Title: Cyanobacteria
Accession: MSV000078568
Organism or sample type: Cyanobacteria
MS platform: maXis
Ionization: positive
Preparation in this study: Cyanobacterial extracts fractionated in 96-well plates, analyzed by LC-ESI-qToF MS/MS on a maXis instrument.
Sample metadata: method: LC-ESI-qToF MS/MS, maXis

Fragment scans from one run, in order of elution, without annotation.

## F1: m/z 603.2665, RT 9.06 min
{167.042, 166}  {355.109, 1000}  {356.114, 308}  {357.114, 159}  {444.186, 498}  {445.190, 109}  {447.194, 84}  {583.375, 108}  {595.403, 79}  {603.274, 129}

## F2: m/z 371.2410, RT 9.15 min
{152.052, 156}  {168.092, 170}  {193.076, 159}  {218.097, 247}  {245.062, 148}  {327.265, 756}  {340.208, 1000}  {341.213, 183}  {368.309, 294}  {369.261, 202}

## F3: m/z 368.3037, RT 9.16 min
{145.103, 308}  {161.130, 353}  {178.073, 451}  {201.043, 421}  {229.177, 308}  {252.909, 338}  {254.160, 361}  {327.191, 316}  {327.265, 1000}  {327.385, 353}

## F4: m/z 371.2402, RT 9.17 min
{152.064, 332}  {178.069, 315}  {218.091, 299}  {327.260, 1000}  {328.264, 370}  {335.250, 272}  {340.171, 288}  {364.240, 293}  {368.314, 397}  {369.234, 342}

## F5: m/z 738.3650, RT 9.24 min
{105.070, 517}  {201.068, 586}  {226.951, 1000}  {254.147, 678}  {355.155, 529}  {498.935, 621}  {518.348, 517}  {730.913, 644}  {736.393, 552}  {736.746, 621}

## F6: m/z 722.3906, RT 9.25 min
{191.142, 375}  {192.143, 93}  {213.124, 401}  {214.128, 98}  {383.892, 69}  {532.277, 1000}  {533.276, 314}  {534.269, 87}  {535.276, 70}  {711.223, 61}

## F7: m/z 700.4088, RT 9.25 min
{135.080, 192}  {149.096, 116}  {163.146, 114}  {191.142, 1000}  {192.146, 210}  {226.952, 72}  {282.276, 69}  {362.944, 103}  {566.886, 67}  {644.362, 80}

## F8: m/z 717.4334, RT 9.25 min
{135.078, 212}  {149.095, 117}  {191.143, 1000}  {192.145, 139}  {213.123, 90}  {226.949, 65}  {532.277, 178}  {644.368, 84}  {700.426, 163}  {715.419, 59}

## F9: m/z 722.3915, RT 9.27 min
{149.095, 82}  {163.146, 92}  {191.142, 363}  {192.146, 153}  {213.124, 648}  {214.126, 98}  {532.276, 1000}  {533.279, 225}  {534.279, 119}  {702.433, 78}

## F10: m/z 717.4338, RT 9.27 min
{135.079, 241}  {136.081, 128}  {149.096, 121}  {191.143, 1000}  {192.148, 178}  {213.122, 383}  {226.948, 107}  {532.273, 198}  {644.351, 111}  {645.374, 105}

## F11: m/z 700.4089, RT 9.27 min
{135.085, 113}  {149.102, 142}  {163.151, 92}  {191.143, 1000}  {192.146, 224}  {226.958, 134}  {282.279, 93}  {385.238, 92}  {430.915, 146}  {644.370, 146}

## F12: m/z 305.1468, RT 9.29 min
{105.066, 257}  {162.839, 274}  {255.879, 337}  {276.150, 263}  {280.912, 269}  {284.063, 389}  {299.889, 303}  {303.106, 943}  {303.186, 257}  {303.227, 1000}
